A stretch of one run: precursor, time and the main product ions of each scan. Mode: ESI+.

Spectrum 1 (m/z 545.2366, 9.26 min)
>20%:
273.051,489.108,499.055,517.042,527.039,528.021
5-20%:
217.010,245.012,257.036,274.048,274.982,445.086,473.060,500.037,501.071,518.024,525.022,529.047

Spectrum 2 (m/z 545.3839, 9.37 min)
>20%:
273.030,473.075,489.099,499.045,517.081,527.062,528.022
5-20%:
191.084,257.006,274.051,275.019,327.068,445.111,474.121,490.089,518.115,526.097,529.013

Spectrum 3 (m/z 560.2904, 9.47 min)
>20%:
542.119,543.051
5-20%:
524.065,525.109,544.103
<5%:
541.126

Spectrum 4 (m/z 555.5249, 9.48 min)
>20%:
307.019,467.284,485.023,510.162,511.088,529.005,537.048,538.914,553.274
5-20%:
336.272,371.150,440.184,449.149,493.149,512.912,524.209,528.101,538.058

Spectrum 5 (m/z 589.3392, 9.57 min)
>20%:
571.078,572.055
5-20%:
557.013,570.139,573.078
<5%:
282.995,495.107,511.098,527.201,544.081,545.120,558.031,561.104

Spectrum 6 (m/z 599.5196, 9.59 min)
>20%:
511.322,552.162,553.168,555.216,580.164,581.146,582.281
5-20%:
291.113,335.043,493.052,493.265,499.184,554.102,556.238,571.064,582.017,582.760,583.131

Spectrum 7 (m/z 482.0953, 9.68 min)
>20%:
453.066,454.064,465.030,466.051,467.000,468.003
5-20%:
339.294,437.079,439.037,440.045,455.041,464.041,469.024
<5%:
337.331,338.301,452.102,463.121

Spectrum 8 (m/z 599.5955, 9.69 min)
>20%:
335.016,379.066,537.224,555.172,565.090,580.139,581.129,582.189,583.191
5-20%:
201.135,270.980,395.094,411.177,449.218,493.300,556.238,563.118,571.046

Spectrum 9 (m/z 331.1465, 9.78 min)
>20%:
295.162,313.185
5-20%:
189.135,191.118,201.128,203.143,221.134,249.130,253.155,277.162,294.291,296.101,312.276,314.162
<5%:
160.984,177.139,187.101,311.229

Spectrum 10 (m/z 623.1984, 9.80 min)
>20%:
369.168,423.187,477.215,495.177,551.172,552.195,569.264,570.216
5-20%:
241.088,277.162,351.048,370.111,405.042,424.136,441.097,478.273,571.215,604.107

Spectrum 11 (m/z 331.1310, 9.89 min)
>20%:
203.127,295.190,311.200,313.168
5-20%:
187.116,189.156,191.103,201.132,221.084,239.140,253.121,277.171,293.156,296.194,312.243,314.209
<5%:
159.066,267.223

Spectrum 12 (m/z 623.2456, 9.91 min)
>20%:
283.114,295.053,339.143,383.151,423.135,533.244,551.144,559.084,569.265,577.205,585.229,586.195,587.137,603.241,604.107,605.221,606.208,621.370

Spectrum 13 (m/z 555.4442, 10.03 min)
>20%:
405.259,467.199,493.282,511.225,519.928,535.216,536.224,537.192,538.116,539.062
5-20%:
336.039,361.179,379.168,495.076,508.171,517.253,518.160,544.054

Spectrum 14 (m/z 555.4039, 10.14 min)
>20%:
253.112,287.153,397.143,405.197,467.208,511.237,537.054,538.017,538.951
5-20%:
254.171,361.116,423.276,431.053,432.959,514.428,519.428,526.176,534.968

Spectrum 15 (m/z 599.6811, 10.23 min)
>20%:
563.143,581.143,582.147,583.137
5-20%:
335.004,351.041,353.047,380.157,395.061,397.092,501.191,525.070,541.057,552.237,553.159,555.187,564.184,571.125

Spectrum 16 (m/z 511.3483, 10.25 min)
>20%:
379.019,449.167,467.207,481.215,493.319,495.028,495.283,495.882
5-20%:
245.028,305.158,343.203,403.119,428.866,429.493,433.082,475.068,491.151,492.189

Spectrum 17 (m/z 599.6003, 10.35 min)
>20%:
374.180,459.263,487.220,488.148,493.171,555.232,556.223,565.179,572.116,573.335,580.378,581.082,582.115,582.401,582.966,583.474,584.328
5-20%:
545.129

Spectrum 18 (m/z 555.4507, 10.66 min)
>20%:
371.035,467.191,493.243,511.170,536.274,537.273,539.195,553.181
5-20%:
405.180,423.173,449.175,455.079,476.104,511.911,512.152,512.972,522.897,535.288

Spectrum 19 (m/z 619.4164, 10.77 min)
>20%:
203.154,381.069,399.080,565.226,583.170,584.171,601.163
5-20%:
335.016,363.044,364.071,393.024,411.035,537.243,547.199,548.220,555.219,566.155,602.110

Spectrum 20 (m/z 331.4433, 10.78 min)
>20%:
295.173,313.190,314.204
5-20%:
161.022,163.108,187.085,189.109,191.165,201.048,223.073,225.072,235.088,240.256,257.091,277.196,296.125
<5%:
221.091,278.236

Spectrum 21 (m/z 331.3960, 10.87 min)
>20%:
295.166,313.179,314.160
5-20%:
189.125,191.144,277.173,296.214
<5%:
109.136,201.082,221.139,223.141,235.109,253.156,312.258

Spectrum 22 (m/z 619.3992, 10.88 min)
>20%:
203.142,380.997,399.019,411.018,565.206,583.159,584.130,600.137,601.225,602.213
5-20%:
311.085,329.202,363.050,393.046,429.077,537.199,566.154,582.176

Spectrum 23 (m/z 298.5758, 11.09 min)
>20%:
185.116,205.147,229.020,231.958,253.178,272.897
5-20%:
186.928,267.962,271.177
<5%:
185.947,282.230

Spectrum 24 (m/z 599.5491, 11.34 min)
>20%:
309.111,511.235,555.227,583.306
5-20%:
177.051,301.095,405.139,415.147,467.216,493.193,512.207,537.197,556.247,570.867,572.187,581.226,581.479,584.453

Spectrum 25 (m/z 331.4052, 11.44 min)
>20%:
295.165,313.176
5-20%:
147.068,187.142,189.156,191.149,201.130,203.140,277.156,296.117,314.179
<5%:
204.146,221.033,235.093,239.121,253.145,267.170,285.158

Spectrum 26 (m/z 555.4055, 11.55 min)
>20%:
221.111,265.093,371.163,379.222,495.212,505.148,509.300,511.235,512.117,517.554,525.318,536.261,537.116,537.340,539.121
5-20%:
177.072,449.265,534.528

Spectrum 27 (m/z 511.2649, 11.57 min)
>20%:
327.140,465.364,467.364,491.224,493.223,495.339
5-20%:
182.797,215.986,221.082,261.070,283.072,328.110,377.173,421.186,425.460,451.267,486.399,492.418

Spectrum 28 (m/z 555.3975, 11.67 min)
>20%:
272.177,283.195,315.169,371.176,377.239,485.076,509.284,511.170,516.686,537.333
5-20%:
266.084,379.125,491.209,512.271,534.057,536.120,537.069,551.198

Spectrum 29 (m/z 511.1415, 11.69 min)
>20%:
177.050,221.012,283.148,315.082,327.157,328.138,335.264,376.339,377.356,465.263,466.256,467.203
5-20%:
301.144,323.216,421.207,468.218,492.215,493.316

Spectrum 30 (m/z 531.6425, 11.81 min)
>20%:
349.108,425.178,487.380,497.823,512.427,513.125,514.220,515.342
5-20%:
215.077,353.241,385.116,430.135,438.490,472.709,473.449,473.991,503.468,515.484

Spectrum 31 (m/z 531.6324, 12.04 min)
>20%:
280.995,349.198,399.272,426.147,452.209,487.341,488.459,498.993,511.120,512.293,513.168,523.085
5-20%:
431.241,467.272,471.490,513.356,514.312,526.897

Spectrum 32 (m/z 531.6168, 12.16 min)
>20%:
251.146,257.116,349.141,431.257,434.130,445.254,452.959,473.266,487.217,488.322,501.211,504.398,513.121,515.010,521.170,527.030
5-20%:
509.807,514.119

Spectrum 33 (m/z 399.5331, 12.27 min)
>20%:
160.061,177.121,217.205,271.071,272.122,299.142,300.028,311.346,312.101,313.209,350.308,355.178,363.177,375.076,379.240,381.225,382.450,388.732

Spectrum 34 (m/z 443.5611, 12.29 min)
>20%:
261.079,407.117,423.335,424.293,425.265,426.217,427.271
5-20%:
241.150,258.174,283.101,315.181,323.147,382.335,383.301,396.281,397.143,432.052,432.776

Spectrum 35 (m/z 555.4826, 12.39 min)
>20%:
184.991,243.131,312.303,393.257,405.196,421.156,425.366,439.710,445.241,449.286,467.151,475.143,507.334,509.332,511.178,511.374,512.199,539.424

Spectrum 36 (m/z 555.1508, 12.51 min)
>20%:
419.123,420.144,511.245,538.415
5-20%:
216.835,285.107,327.023,345.022,387.928,407.162,421.138,474.772,493.297,524.117,553.142
<5%:
361.115,528.356,536.149

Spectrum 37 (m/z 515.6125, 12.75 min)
>20%:
350.208,350.730,415.218,435.224,441.375,455.361,457.225,496.172,497.139,497.352,498.168
5-20%:
429.295,435.422,439.046,452.096,470.995,479.289,499.390

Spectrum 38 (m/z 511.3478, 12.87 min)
>20%:
221.047,283.198,406.180,467.269,493.347,494.288,500.709
5-20%:
177.116,282.949,395.151,396.803,421.176,465.288,468.183,478.244,500.088,501.222,503.288

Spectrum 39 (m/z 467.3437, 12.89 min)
>20%:
421.206,423.152,444.799,447.280,448.272,449.272,450.214
5-20%:
239.082,299.088,327.175,335.097,336.938,339.130,351.993,355.053,361.089,422.517,451.348

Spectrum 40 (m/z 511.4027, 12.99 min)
>20%:
493.351,494.316
5-20%:
283.106,467.248,492.155,495.252
<5%:
284.131,327.214,358.073,406.053,423.294,424.084,454.178,465.272,481.230,492.566,500.803,501.866

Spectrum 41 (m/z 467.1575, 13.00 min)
>20%:
449.321,450.325,456.239,456.707
5-20%:
239.051,315.013,361.158,362.227,423.157,447.359,448.508,457.181
<5%:
295.055,299.172,339.113,351.679,445.298,455.554

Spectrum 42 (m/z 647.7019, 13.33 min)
>20%:
441.272,442.231,591.360,611.365
5-20%:
234.959,273.052,291.012,329.188,330.277,347.008,347.177,385.182,386.160,527.419,592.309,603.283,612.443,629.371

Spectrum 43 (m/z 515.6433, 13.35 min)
>20%:
244.960,365.272,428.960,467.741,471.365,472.332,499.209,504.836,511.197,512.137,512.496,513.059
5-20%:
188.866,229.116,288.084,487.303,493.127,504.084

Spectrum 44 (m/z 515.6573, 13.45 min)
>20%:
278.959,361.212,369.334,376.928,429.054,451.308,455.147,457.379,459.554,471.340,483.241,496.123,497.286,497.562,498.474,507.069,512.248,513.273

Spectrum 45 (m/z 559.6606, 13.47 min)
>20%:
368.000,492.655,513.391,540.426,541.297,543.189,555.289,557.176
5-20%:
445.336,471.196,471.441,481.026,499.394,501.532,524.366,538.019,539.289,542.045

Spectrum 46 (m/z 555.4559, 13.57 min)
>20%:
361.065,371.203,374.678,405.032,412.178,441.044,467.258,511.197,515.060,532.867,537.305,538.081,538.316
5-20%:
299.803,449.158,512.258,533.823,539.224

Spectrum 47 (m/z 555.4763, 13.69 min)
>20%:
341.335,378.285,405.108,467.231,468.236,468.991,493.286,497.053,510.438,511.194,536.465,537.037,537.295,538.214
5-20%:
375.233,423.042,494.305,516.903

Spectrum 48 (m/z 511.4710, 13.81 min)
>20%:
256.272,266.773,283.184,327.173,337.148,345.397,379.272,383.398,423.188,436.226,436.999,437.259,449.154,450.303,467.076,477.442,493.161,494.234

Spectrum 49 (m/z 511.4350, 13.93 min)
>20%:
256.175,283.271,327.165,423.227,463.048,464.387,465.386,467.219,468.170,481.473,492.436,493.370,494.342
5-20%:
326.664,405.179,435.333,495.385,509.182

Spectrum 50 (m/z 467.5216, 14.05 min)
>20%:
192.805,239.112,283.146,293.174,317.070,333.077,353.304,368.157,376.133,377.364,405.425,412.312,423.217,440.366,445.841,447.336,449.252,451.433

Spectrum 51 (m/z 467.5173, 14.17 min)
>20%:
243.020,283.142,295.043,311.133,337.119,366.410,420.287,423.141,423.289,432.709,440.263,448.457,449.328,450.965,451.473
5-20%:
383.384,413.272,421.397

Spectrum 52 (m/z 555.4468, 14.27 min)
>20%:
270.223,283.208,297.279,345.148,361.035,371.142,389.115,405.033,412.147,429.335,465.334,467.225,493.213,494.373,508.568,511.210,537.409,538.411

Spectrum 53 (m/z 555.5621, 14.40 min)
>20%:
300.279,449.229,467.203,493.194,511.216,512.148,538.136
5-20%:
257.069,306.054,317.192,371.210,421.250,435.116,480.296,520.506,537.582,538.503,539.314

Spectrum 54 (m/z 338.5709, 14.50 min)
>20%:
303.287,304.316,321.291,322.268
5-20%:
107.083,109.142,111.098,121.106,135.134,137.111,149.128,163.109,177.076,191.157,198.245,233.220,254.263,282.233

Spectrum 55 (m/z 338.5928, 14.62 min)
>20%:
303.261,304.260,321.294,322.282
5-20%:
111.099,121.114,125.097,135.153,137.146,149.148,163.085,191.116,212.215,233.223,240.212,254.192,268.200,282.310

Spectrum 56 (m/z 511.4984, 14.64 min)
>20%:
283.183,327.200,361.243,465.369,467.202,493.257,494.310,511.496
5-20%:
327.005,345.066,360.949,384.147,449.186,453.282,477.071,495.264,497.178,501.897

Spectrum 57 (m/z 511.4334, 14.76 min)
>20%:
283.183,467.147
5-20%:
194.053,200.022,243.007,245.058,284.197,317.116,321.272,327.201,379.164,405.232,423.042,447.060,454.022,465.362,466.497,495.387

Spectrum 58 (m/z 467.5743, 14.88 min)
>20%:
197.046,210.086,239.091,271.716,273.132,283.150,284.101,300.211,335.165,339.085,379.164,381.298,391.182,421.288,423.232,427.368,448.344,451.341

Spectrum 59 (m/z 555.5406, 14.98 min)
>20%:
423.100,449.162,511.193
5-20%:
300.210,348.959,371.116,423.242,424.165,455.242,467.201,480.272,510.492,511.421,512.108,513.267,536.521,537.053,537.328

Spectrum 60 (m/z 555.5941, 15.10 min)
>20%:
423.199,467.162,493.105,511.176,513.230,537.343,538.351
5-20%:
303.118,327.137,348.967,361.024,371.028,421.248,449.188,512.215,536.370,539.423,540.023

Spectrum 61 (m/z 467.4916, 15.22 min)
>20%:
239.056,248.116,255.086,264.210,283.168,299.765,334.054,335.133,337.145,355.026,398.245,406.292,421.193,423.219,433.225,449.443,450.304,451.147

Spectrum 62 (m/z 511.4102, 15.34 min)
>20%:
257.069,327.177,451.235,465.235,467.226,469.254,493.190,493.932,509.522
5-20%:
218.991,283.079,361.297,379.246,405.060,423.134,445.339,476.095,492.303

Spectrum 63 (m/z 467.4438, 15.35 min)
>20%:
239.188,281.168,283.167,299.210,311.196,337.019,380.398,392.382,415.397,421.232,423.220,451.026
5-20%:
284.164,361.216,365.116,393.149,425.678,438.209

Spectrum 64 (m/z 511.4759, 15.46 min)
>20%:
341.272,411.304,467.215,468.151
5-20%:
282.928,284.138,284.336,305.081,317.114,380.147,397.366,405.464,423.209,449.086,449.314,468.337,492.347,496.287

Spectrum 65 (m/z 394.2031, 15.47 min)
>20%:
134.102,322.213,323.223
5-20%:
135.115,173.071,282.181
<5%:
117.090,174.076,213.109,252.138,308.240,324.152

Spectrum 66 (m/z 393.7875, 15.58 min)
>20%:
268.135,269.137
5-20%:
199.123,251.190,267.137,283.211,335.257,375.259
<5%:
134.111,211.122,213.113,227.148,253.145,270.142,291.170,309.112,323.216,336.182

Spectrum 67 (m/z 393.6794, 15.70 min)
>20%:
267.136,268.132,269.128
5-20%:
134.136,199.026,211.124,251.126,265.174,309.197,335.264,336.237
<5%:
225.187,239.131,253.146,291.189,292.256,322.212,323.134

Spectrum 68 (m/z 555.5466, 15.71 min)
>20%:
347.000,449.149,493.134,511.183,512.257
5-20%:
305.129,347.181,371.237,379.056,398.835,423.162,442.401,465.210,509.307,536.271,537.268,537.429,539.357

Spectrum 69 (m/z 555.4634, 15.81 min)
>20%:
405.190,411.256,467.197,493.230,510.414,511.217,512.228,537.235
5-20%:
191.116,214.928,327.076,331.209,379.097,423.194,472.334,513.252,536.464,540.288

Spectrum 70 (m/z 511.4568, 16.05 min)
>20%:
283.097,327.102,406.712,429.366,467.228
5-20%:
256.300,257.055,361.141,389.116,423.270,434.241,443.147,465.350,468.100,476.097,481.084,491.458,493.175

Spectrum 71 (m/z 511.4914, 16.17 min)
>20%:
449.187,467.182
5-20%:
256.143,256.315,272.975,274.084,283.189,308.991,327.184,335.073,361.204,379.186,405.120,423.146,455.178,465.277,493.056,509.277

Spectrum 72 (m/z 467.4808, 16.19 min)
>20%:
239.018,283.147,299.205,301.210,337.169,385.405,405.200,419.298,421.182,423.200,451.237
5-20%:
194.920,217.118,336.193,361.121,425.022,445.087,448.282

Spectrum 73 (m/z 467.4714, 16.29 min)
>20%:
171.104,239.094,244.173,272.912,283.108,309.157,327.224,335.094,337.143,337.679,338.131,421.234,423.193,423.470,449.299,451.308,454.334,458.210

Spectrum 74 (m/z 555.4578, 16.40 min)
>20%:
259.049,282.147,371.109,405.081,406.200,418.931,423.168,449.118,461.179,467.247,493.054,493.294,511.160,511.301,512.246,519.366,537.202,553.412

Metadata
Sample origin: Fungi
Mass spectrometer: amaZon X
Preparation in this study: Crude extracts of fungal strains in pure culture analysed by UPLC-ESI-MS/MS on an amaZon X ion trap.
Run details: material: crude extract of pure fungal culture; setting: root endosphere isolate; method: UPLC-ESI-MS/MS, amaZon X
Dataset: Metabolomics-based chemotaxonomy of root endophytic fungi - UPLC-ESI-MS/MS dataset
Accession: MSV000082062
